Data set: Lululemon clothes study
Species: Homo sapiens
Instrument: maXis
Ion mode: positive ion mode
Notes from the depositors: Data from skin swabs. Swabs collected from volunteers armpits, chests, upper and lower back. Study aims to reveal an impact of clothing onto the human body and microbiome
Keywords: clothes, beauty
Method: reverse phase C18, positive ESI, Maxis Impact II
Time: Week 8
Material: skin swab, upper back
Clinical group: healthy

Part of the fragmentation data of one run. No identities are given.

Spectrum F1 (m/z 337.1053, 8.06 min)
Mass  Int.
78.9528  5
109.1031  23
221.1191  16
223.0839  20
223.2088  20
335.2320  12
335.3013  11
337.1059  100

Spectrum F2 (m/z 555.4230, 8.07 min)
Mass  Int.
123.0450  8
161.9730  9
166.9736  6
239.1394  5
243.1690  7
268.2579  8
280.2998  7
340.9664  5
355.0421  8
419.9218  6
508.1917  5
531.1160  5
536.4347  7
543.5057  8
552.6240  5
553.3085  6
553.6833  9
555.4227  100

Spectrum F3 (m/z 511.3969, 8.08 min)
Mass  Int.
115.0778  16
121.1088  14
133.1107  9
200.9660  12
238.2287  11
254.2834  10
267.1609  11
311.2894  6
358.2011  7
406.2456  9
415.2946  5
455.3685  11
470.6921  6
471.7772  6
493.9714  8
496.3245  7
509.5934  9
511.3977  100

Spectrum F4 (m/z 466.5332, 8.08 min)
Mass  Int.
153.0906  9
157.0809  16
242.2754  13
265.1077  20
266.1560  16
274.0996  16
285.0812  15
324.3036  16
386.2791  7
387.6816  11
394.7638  4
398.3568  8
441.2685  8
457.7812  23
461.0338  7
462.5616  10
464.7099  8
466.5344  100

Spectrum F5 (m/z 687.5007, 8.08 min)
Mass  Int.
133.0946  11
167.0714  10
175.1268  10
186.1297  11
215.1339  10
284.2513  12
287.1360  9
302.2106  9
303.2085  11
317.1848  11
352.2557  10
367.2506  9
389.2752  14
417.1514  11
619.3759  15
621.4315  11
685.5188  11
687.5047  100

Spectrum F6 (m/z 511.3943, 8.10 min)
Mass  Int.
101.0954  10
107.0865  11
184.8901  8
226.2240  10
239.0870  8
240.1012  11
272.3286  11
300.1646  8
369.2914  12
397.2645  11
484.8737  8
495.3888  12
505.4344  12
508.5497  12
509.3146  10
509.5381  8
509.5850  9
511.3993  100

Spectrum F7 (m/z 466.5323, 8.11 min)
Mass  Int.
98.9781  13
173.1595  12
193.1223  11
214.2556  13
242.2847  16
257.1495  14
297.0948  16
321.2802  14
325.1649  13
369.1651  8
381.1454  18
385.2933  8
389.3262  8
407.3300  14
407.3984  7
422.3412  11
446.4205  13
466.5364  100

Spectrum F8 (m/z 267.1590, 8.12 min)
Mass  Int.
121.0671  18
124.0765  30
146.9803  33
163.9150  5
193.1942  21
221.9757  19
249.1490  22
267.1557  100

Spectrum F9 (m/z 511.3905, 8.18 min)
Mass  Int.
81.0325  69
87.0532  21
115.1111  62
117.0909  53
173.1543  100
175.1307  42
175.2173  21
185.1336  20
191.1374  24
231.1956  38
232.2055  19
233.1723  33
273.1637  22
326.3291  22
369.2603  23
483.3658  23
509.3394  39
511.3855  23

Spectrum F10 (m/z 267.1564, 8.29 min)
Mass  Int.
97.1029  20
163.1154  23
207.1446  20
209.1226  20
212.8761  5
247.0537  18
267.1586  100

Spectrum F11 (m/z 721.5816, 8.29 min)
Mass  Int.
100.0767  22
115.1141  15
145.1203  100
163.1434  18
179.9785  17
252.1379  16
267.1283  20
289.2393  35
290.2353  27
298.2767  18
506.2808  15
506.3525  16
599.4120  15
681.4731  15
710.4828  23
718.4568  19
719.4917  19
719.6637  15

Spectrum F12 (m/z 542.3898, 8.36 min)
Mass  Int.
81.0320  39
101.0934  68
115.1126  87
117.0935  83
173.1542  100
174.1569  25
175.1295  53
185.1422  39
231.1966  81
233.1759  57
247.1886  30
255.2499  26
269.2484  26
291.2200  26
371.2460  38
429.2782  27
463.3418  25
503.3629  27

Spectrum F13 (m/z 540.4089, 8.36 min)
Mass  Int.
81.0324  27
115.1109  67
117.0921  90
118.0974  36
135.1079  21
167.1024  20
173.1558  100
175.1351  31
231.1908  61
233.1740  36
249.1714  20
249.2073  17
269.7257  21
307.1958  18
350.2480  16
445.3192  17
487.3176  25
538.4804  17

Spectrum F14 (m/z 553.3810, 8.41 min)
Mass  Int.
81.0403  15
115.1142  19
175.1596  15
181.0034  16
197.1199  18
203.1260  20
239.0872  24
322.2164  19
351.2140  17
359.2613  15
385.2390  18
421.1310  18
475.2921  15
528.9890  21
550.6307  92
551.3710  16
551.6317  37
553.3829  100

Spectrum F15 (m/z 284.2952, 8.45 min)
Mass  Int.
107.0885  71
111.0881  94
192.8788  91
228.8855  47
237.2214  68
240.2307  50
242.2908  71
266.2112  100

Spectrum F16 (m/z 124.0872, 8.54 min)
Mass  Int.
93.9555  6
124.0869  100

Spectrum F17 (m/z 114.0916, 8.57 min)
Mass  Int.
113.0720  24
113.0942  28
114.0312  24
114.0907  100

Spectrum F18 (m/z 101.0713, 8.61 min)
Mass  Int.
101.0721  100

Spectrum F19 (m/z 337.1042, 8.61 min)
Mass  Int.
129.0701  20
162.9016  13
175.1354  27
267.1277  14
268.0334  26
335.1474  15
335.1814  26
337.1046  100

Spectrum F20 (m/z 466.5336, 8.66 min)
Mass  Int.
157.1233  7
211.1652  11
223.0958  9
241.2442  9
249.1428  9
284.1270  7
304.8231  6
320.2886  7
338.1004  10
368.2435  13
368.3620  9
383.3101  8
384.2113  9
420.0115  5
462.2104  7
464.1219  3
464.5038  5
466.5363  100

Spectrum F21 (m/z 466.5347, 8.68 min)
Mass  Int.
250.8618  11
267.1563  18
281.0568  17
290.3029  9
365.1313  12
370.3633  11
397.0417  11
423.3686  13
433.3097  16
449.3914  13
451.3735  10
462.8566  8
464.5076  8
466.5327  100

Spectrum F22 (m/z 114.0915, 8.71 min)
Mass  Int.
114.0910  100
114.1249  25

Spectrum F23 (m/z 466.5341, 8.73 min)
Mass  Int.
85.0268  9
139.1468  11
251.1871  12
262.8169  8
347.1722  7
367.8041  7
430.3017  7
450.0084  6
451.3275  7
466.5341  100

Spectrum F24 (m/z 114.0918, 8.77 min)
Mass  Int.
86.0620  32
114.0925  100

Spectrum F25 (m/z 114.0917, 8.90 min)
Mass  Int.
114.0923  100
114.1269  18

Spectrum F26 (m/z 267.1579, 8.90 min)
Mass  Int.
173.1201  19
247.9339  35
267.1543  100

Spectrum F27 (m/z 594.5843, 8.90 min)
Mass  Int.
101.0573  31
132.0558  19
157.1132  22
164.9211  25
191.0631  29
194.1253  22
206.2026  29
253.2648  20
296.2988  27
297.3006  23
298.3041  25
326.3023  62
326.3436  20
354.3329  36
355.3364  21
389.2592  20
464.5250  28
594.5781  100

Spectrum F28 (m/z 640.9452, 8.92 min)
Mass  Int.
101.0971  14
115.0690  17
115.1096  16
117.0891  14
173.1534  50
214.1473  13
255.2269  14
272.1984  13
301.1480  16
302.2065  17
430.3090  12
443.3029  13
474.2188  15
561.3797  16
637.9645  13
638.6063  12
638.9722  30
640.9454  100

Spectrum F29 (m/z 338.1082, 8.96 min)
Mass  Int.
170.9623  41
239.1759  41
278.1429  32
319.2234  22
338.1064  100

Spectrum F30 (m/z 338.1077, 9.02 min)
Mass  Int.
176.0724  92
187.9106  17
194.1585  75
268.9963  39
279.1537  61
296.8611  92
338.1097  100

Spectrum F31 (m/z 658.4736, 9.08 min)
Mass  Int.
81.0299  25
99.0829  18
101.0941  31
115.1117  65
116.1160  25
117.0912  39
173.1536  100
174.1621  30
175.1336  48
231.1968  45
233.1776  27
289.2361  21
301.2065  20
302.2205  20
347.2760  18
427.2918  19
545.3680  24
619.4444  19

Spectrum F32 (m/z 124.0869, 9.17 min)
Mass  Int.
83.0607  3
124.0872  100

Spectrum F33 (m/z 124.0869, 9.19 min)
Mass  Int.
83.0569  4
124.0867  100

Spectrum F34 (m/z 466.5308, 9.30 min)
Mass  Int.
241.1475  13
254.1364  13
259.1548  19
267.1534  12
299.0363  8
411.2406  17
424.8316  14
450.9917  20
464.5107  11
466.5326  100

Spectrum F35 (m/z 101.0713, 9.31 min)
Mass  Int.
93.7260  23
101.0714  100

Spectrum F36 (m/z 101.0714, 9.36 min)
Mass  Int.
83.0932  26
101.0720  100

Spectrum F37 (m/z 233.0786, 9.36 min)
Mass  Int.
232.1798  19
233.0759  100
233.1048  28
233.1443  17

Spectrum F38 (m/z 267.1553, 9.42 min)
Mass  Int.
101.0712  16
109.0655  11
163.1228  27
206.1052  22
226.2583  13
227.0961  12
249.1398  17
250.1493  14
265.1494  21
265.1818  20
267.1576  100

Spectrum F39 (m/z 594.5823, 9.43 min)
Mass  Int.
107.9639  15
109.1008  14
233.1136  14
233.1744  16
254.2834  14
259.8932  20
261.1114  19
280.2993  15
310.3092  14
311.3100  15
326.3054  51
326.3433  21
327.3189  23
328.3250  14
354.3332  50
407.1083  16
592.4107  14
594.5800  100

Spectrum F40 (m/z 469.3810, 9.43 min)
Mass  Int.
87.0456  20
169.1911  25
173.0177  20
173.1513  17
219.1273  5
271.3202  21
283.1774  16
287.1827  28
318.8534  13
330.3163  10
421.0114  14
425.8387  23
466.5292  35
467.3530  17
467.5387  39
469.3780  100

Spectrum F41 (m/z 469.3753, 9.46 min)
Mass  Int.
80.9488  32
101.0993  23
173.1542  21
181.8723  22
203.0549  16
238.2532  29
246.0468  17
287.1697  15
288.1729  14
337.1015  22
397.3319  16
423.3772  16
466.5321  43
467.2677  17
467.4183  26
467.5370  25
469.3756  100

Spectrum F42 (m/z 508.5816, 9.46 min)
Mass  Int.
183.2069  8
237.2215  12
256.2688  11
256.2975  18
316.8018  10
341.2017  10
363.7896  12
403.2086  16
455.7552  16
466.6867  13
467.3581  18
469.3761  16
491.5311  11
505.6627  8
506.4198  8
508.5794  100

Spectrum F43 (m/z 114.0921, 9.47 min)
Mass  Int.
113.0935  20
114.0920  100

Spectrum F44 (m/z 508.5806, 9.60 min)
Mass  Int.
190.9070  14
207.0994  16
223.0846  15
225.1178  18
233.2394  18
247.0920  15
256.2600  15
265.1473  14
265.1927  16
267.1538  19
270.3153  20
271.2854  21
325.1551  16
339.0102  17
354.8030  22
466.3182  18
470.3997  14
508.5799  100

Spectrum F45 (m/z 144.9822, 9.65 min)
Mass  Int.
103.9617  32
121.9324  15
121.9654  100
123.9728  11
133.9188  18
144.9787  57

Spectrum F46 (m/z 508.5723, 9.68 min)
Mass  Int.
195.1402  97
243.2474  61
248.9897  82
254.2569  100
255.2538  88
261.0934  58
271.2888  76
272.9675  64
286.2333  73
351.2149  82
381.7612  76
389.0997  67
430.3115  61
470.3869  58
485.9855  91
506.3051  64
506.5225  85
506.5701  73

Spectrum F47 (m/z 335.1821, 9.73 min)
Mass  Int.
149.0573  61
150.0753  68
185.1400  63
219.0755  71
292.1463  100
319.2820  41
333.1690  29
333.2142  56

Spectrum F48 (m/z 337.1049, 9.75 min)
Mass  Int.
221.0845  16
267.1684  14
269.1675  13
319.2002  18
335.1767  20
335.2297  16
337.1066  100

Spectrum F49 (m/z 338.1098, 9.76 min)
Mass  Int.
132.0701  33
151.0920  23
192.0977  21
238.0728  39
296.3275  17
300.0070  16
303.3172  21
320.2293  39
321.1637  21
334.6975  28
338.1134  100

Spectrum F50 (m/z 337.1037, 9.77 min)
Mass  Int.
124.9370  13
169.0650  14
180.9235  13
229.0552  14
269.0172  10
269.8639  14
292.2314  10
298.1644  13
317.9951  13
335.1530  6
335.1895  10
335.2223  10
337.1057  100

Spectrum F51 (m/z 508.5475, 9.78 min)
Mass  Int.
142.9408  13
160.9462  18
175.1285  20
222.9747  13
231.8122  12
256.2642  31
263.0988  20
267.1619  14
282.2766  20
283.1822  20
284.2978  12
285.2504  14
303.1576  16
325.3026  13
342.2264  15
365.1407  15
448.3513  12
508.5529  100

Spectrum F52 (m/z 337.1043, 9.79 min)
Mass  Int.
133.0031  4
151.1017  11
168.0153  8
219.1461  9
223.0965  6
267.1715  13
289.9988  9
335.1899  12
337.1067  100

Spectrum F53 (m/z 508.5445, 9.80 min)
Mass  Int.
82.9465  22
142.9386  17
167.0384  15
216.9230  22
219.9723  23
243.7819  15
251.1279  18
254.2588  18
256.2627  21
257.2685  19
273.2966  26
284.2947  17
296.9138  18
311.0972  23
341.0483  15
343.0298  28
343.8566  23
508.5516  100

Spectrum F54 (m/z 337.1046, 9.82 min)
Mass  Int.
204.0243  9
249.1435  6
268.1553  2
269.1443  8
310.1599  2
310.1949  2
319.1963  9
319.2815  5
334.6753  3
335.1819  4
335.2249  18
337.1060  100

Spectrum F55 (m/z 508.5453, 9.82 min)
Mass  Int.
142.9373  15
183.2155  7
216.7997  10
256.2666  10
256.3078  10
265.1472  13
267.1453  8
308.9895  7
335.2402  12
340.3645  7
343.1219  8
385.0481  8
444.2028  8
469.7993  13
470.0843  10
492.5662  7
492.9994  11
508.5479  100

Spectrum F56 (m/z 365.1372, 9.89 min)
Mass  Int.
157.0660  11
158.9586  14
166.0845  11
212.9606  11
234.1218  14
265.1404  12
281.1042  15
348.1492  11
349.1867  7
351.2253  6
360.0432  8
363.2277  4
363.2888  9
365.1361  100

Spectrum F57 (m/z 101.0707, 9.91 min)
Mass  Int.
100.1067  8
101.0714  100
101.0924  14
101.2256  5

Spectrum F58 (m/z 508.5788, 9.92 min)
Mass  Int.
142.9365  47
146.9104  14
160.9430  12
184.8902  13
185.8907  11
207.9395  15
233.2327  19
255.2785  12
256.2658  15
268.2983  15
270.2983  14
284.2682  12
295.1690  11
342.7782  19
468.8665  12
481.4814  16
506.5771  13
508.5772  100

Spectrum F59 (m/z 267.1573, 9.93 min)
Mass  Int.
111.1427  20
125.0612  18
169.0488  19
196.0586  20
198.8513  14
208.2151  25
223.9651  8
249.1459  13
267.1593  100

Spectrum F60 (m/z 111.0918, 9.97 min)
Mass  Int.
100.0128  15
111.0916  100

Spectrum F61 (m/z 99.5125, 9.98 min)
Mass  Int.
74.9351  24
79.0021  33
79.0162  36
82.0632  20
85.9416  25
88.0042  71
88.9903  25
89.0035  40
92.9446  25
93.0003  30
97.0093  100
97.0280  33
98.0080  74

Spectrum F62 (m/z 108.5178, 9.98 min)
Mass  Int.
77.9946  70
79.0091  72
79.9946  80
84.9494  48
87.0008  76
88.0180  70
89.9491  39
89.9642  54
91.0004  59
97.0075  100
97.9541  39
98.0161  96
99.9947  33
100.0156  78
101.0089  61
104.0436  41
106.0140  76

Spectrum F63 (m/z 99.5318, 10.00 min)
Mass  Int.
79.0174  61
84.9624  23
86.9397  9
87.9658  13
88.0051  28
88.0236  100
89.9304  26
90.9569  7
97.0069  51
97.0262  18
97.0478  26
